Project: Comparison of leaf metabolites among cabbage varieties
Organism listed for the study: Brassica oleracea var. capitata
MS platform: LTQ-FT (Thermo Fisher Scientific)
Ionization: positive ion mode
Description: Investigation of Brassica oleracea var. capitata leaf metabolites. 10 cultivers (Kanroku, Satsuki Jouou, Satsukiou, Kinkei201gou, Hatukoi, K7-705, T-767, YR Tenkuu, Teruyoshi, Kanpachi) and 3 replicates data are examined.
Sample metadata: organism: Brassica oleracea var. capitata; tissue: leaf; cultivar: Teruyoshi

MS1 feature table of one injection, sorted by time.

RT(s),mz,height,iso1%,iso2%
2890,1139.696,1.3e4,-,-
2890,1140.575,1.1e4,-,-
2892,376.021,1.7e4,-,-
2894,610.274,2.3e4,-,-
2894,539.627,1.0e4,-,-
2894,379.046,7.4e3,-,-
2895,539.617,1.7e4,-,-
2895,1133.742,1.2e4,-,-
2895,776.233,1.2e4,-,-
2895,727.393,1.1e4,-,-
2895,540.593,1.0e4,-,-
2895,761.597,9.5e3,-,-
2899,309.997,2.9e4,-,-
2901,1039.489,1.0e4,-,-
2901,810.453,9.4e3,-,-
2905,541.281,2.9e4,-,-
2905,223.534,1.2e4,-,-
2905,1118.764,9.2e3,-,-
2906,897.627,3.2e4,-,-
2906,555.175,2.4e4,-,-
2906,309.997,2.4e4,-,-
2906,781.536,9.3e3,-,-
2906,718.540,6.6e3,-,-
2908,382.029,2.7e4,-,-
2908,1324.841,2.2e4,-,-
2908,752.523,1.7e4,-,-
2908,376.022,1.3e4,-,-
2908,1168.197,1.2e4,-,-
2908,717.600,9.0e3,-,-
2910,327.271,2.8e4,-,-
2910,680.480,2.3e4,-,-
2910,610.296,1.2e4,-,-
2910,377.050,7.7e3,-,-
2910,1139.730,7.5e3,-,-
2912,716.553,3.2e4,-,-
2912,738.549,2.3e4,58,-
2912,223.531,1.2e4,-,-
2912,610.306,1.0e4,-,-
2912,1102.741,8.4e3,-,-
2912,1107.676,7.8e3,-,-
2914,726.345,2.3e4,-,-
2914,235.165,2.2e4,-,-
2914,345.282,1.5e4,-,-
2914,1101.615,1.4e4,-,-
2914,1169.196,1.3e4,-,-
2915,1271.728,2.4e4,-,-
2915,609.412,1.1e4,-,-
2915,681.484,1.1e4,-,-
2915,1127.695,1.0e4,-,-
2915,237.187,7.9e3,-,-
2917,716.597,2.2e4,-,-
2917,1325.844,2.0e4,-,-
2917,1122.643,8.5e3,-,-
2917,1140.569,7.8e3,-,-
2917,1041.486,7.6e3,-,-
2919,519.139,1.1e4,-,-
2919,1102.617,9.9e3,-,-
2921,266.232,1.6e4,-,-
2921,641.271,1.4e4,-,-
2921,717.556,1.2e4,-,-
2921,719.576,1.1e4,-,-
2923,382.029,3.3e4,-,-
2923,1432.126,2.1e4,97,-
2923,235.185,1.3e4,-,-
2923,818.914,1.1e4,-,-
2923,693.421,8.2e3,-,-
2925,327.271,2.8e4,-,-
2925,663.454,2.5e4,-,-
2925,376.022,2.3e4,-,-
2925,378.018,2.3e4,-,-
2925,235.165,2.3e4,-,-
2925,716.509,2.0e4,-,-
2925,664.457,1.9e4,-,-
2925,631.397,1.5e4,-,-
2925,430.371,1.2e4,-,-
2925,1326.846,9.6e3,-,-
2925,723.460,8.7e3,-,-
2926,381.030,5.7e3,-,-
2928,1168.697,1.5e4,-,-
2928,540.929,1.0e4,-,-
2928,376.052,8.2e3,-,-
2930,379.046,1.0e4,-,-
2936,309.997,2.6e4,-,-
2936,609.238,1.2e4,-,-
2936,1123.795,8.3e3,-,-
2936,249.206,8.0e3,-,-
2937,541.281,2.6e4,-,-
2937,681.483,1.1e4,-,-
2937,727.395,8.6e3,-,-
2939,266.232,1.9e4,-,-
2939,739.553,9.8e3,-,-
2941,327.271,2.8e4,-,-
2941,1219.778,1.7e4,-,-
2941,1168.194,1.1e4,-,-
2941,781.537,9.8e3,-,-
2943,1107.675,1.5e4,-,-
2943,756.554,1.3e4,-,-
2943,1014.501,9.4e3,-,-
2943,694.496,7.7e3,-,-
2943,382.034,5.6e3,-,-
2945,235.165,3.3e4,-,-
2945,898.631,2.2e4,-,-
2945,1273.732,1.2e4,-,-
2945,1121.731,1.2e4,-,-
2945,632.400,9.5e3,-,-
2945,223.529,6.8e3,-,-
2946,608.390,1.1e4,-,-
2946,1220.780,1.0e4,-,-
2946,540.593,9.7e3,-,-
2946,1103.742,7.4e3,-,-
2948,1126.613,5.9e3,-,-
2950,327.271,3.0e4,-,-
2950,1495.770,2.2e4,-,-
2950,223.532,1.6e4,-,-
2950,1039.488,1.5e4,-,-
2950,715.455,1.3e4,-,-
2950,1123.507,1.1e4,-,-
2952,810.939,1.3e4,-,-
2953,345.282,1.5e4,-,-
2955,327.271,2.8e4,-,-
2955,810.956,6.3e3,-,-
2957,308.000,3.5e4,-,-
2957,695.464,9.3e3,-,-
2957,628.170,9.2e3,-,-
2957,1141.574,6.1e3,-,-
2959,726.345,4.0e4,-,-
2959,236.182,3.4e4,-,-
2959,470.357,2.0e4,-,-
2959,780.533,2.0e4,-,-
2959,1139.617,1.1e4,-,-
2960,1272.731,2.2e4,-,-
2960,1139.573,1.6e4,-,-
2960,641.270,1.2e4,-,-
2960,1133.746,8.1e3,-,-
2962,1124.538,1.3e4,-,-
2962,519.138,8.9e3,-,-
2962,249.206,7.6e3,-,-
2964,981.474,1.0e4,-,-
2964,1139.730,9.3e3,-,-
2964,611.262,6.1e3,-,-
2964,381.043,6.0e3,-,-
2966,1060.680,8.0e3,-,-
2966,307.994,6.0e3,-,-
2968,308.000,3.2e4,-,-
2968,309.997,2.9e4,-,-
2968,380.028,2.5e4,-,-
2968,1038.485,2.1e4,-,-
2968,610.273,1.2e4,-,-
2968,1125.761,9.3e3,-,-
2968,1123.862,4.9e3,-,-
2969,425.214,2.4e4,-,-
2969,1040.481,1.7e4,-,-
2971,420.259,1.6e4,-,-
2971,403.222,8.8e3,-,-
2971,716.521,7.8e3,-,-
2973,781.537,1.6e4,-,-
2973,266.232,1.5e4,-,-
2973,727.348,1.4e4,-,-
2973,850.251,1.1e4,-,-
2973,1107.675,1.1e4,-,-
2973,487.302,9.0e3,-,-
2973,810.841,9.0e3,-,-
2973,1102.617,7.5e3,-,-
2974,308.000,3.9e4,-,-
2974,235.186,1.5e4,-,-
2974,609.315,7.2e3,-,-
2974,1101.565,7.1e3,-,-
2976,608.268,1.3e4,-,-
2978,235.165,2.9e4,-,-
2978,756.555,8.4e3,-,-
2978,271.188,5.9e3,-,-
2978,1118.792,5.1e3,-,-
2980,381.035,3.9e4,-,-
2980,1039.489,1.1e4,-,-
2981,1065.638,2.9e4,-,-
2981,609.238,9.9e3,-,-
2981,1124.797,9.4e3,-,-
2981,223.528,6.6e3,-,-
2983,1119.654,1.5e4,-,-
2983,764.566,1.3e4,-,-
2985,419.315,1.9e4,-,-
2985,726.343,1.8e4,-,-
2985,376.051,7.5e3,-,-
2987,606.306,2.0e4,-,-
2987,1102.636,9.2e3,-,-
2989,1218.777,2.3e4,-,-
2989,747.470,8.6e3,-,-
2990,551.853,1.1e4,-,-
2990,586.430,6.2e3,-,-
2992,381.035,4.2e4,-,-
2992,382.029,3.6e4,-,-
2992,785.460,1.7e4,-,-
2994,1357.787,1.6e4,-,-
2994,377.047,1.3e4,-,-
2994,307.994,1.1e4,-,-
2994,1133.746,1.1e4,-,-
2994,495.097,7.8e3,-,-
2996,1183.666,2.3e4,123,-
2996,541.282,2.0e4,-,-
2996,864.584,1.9e4,-,-
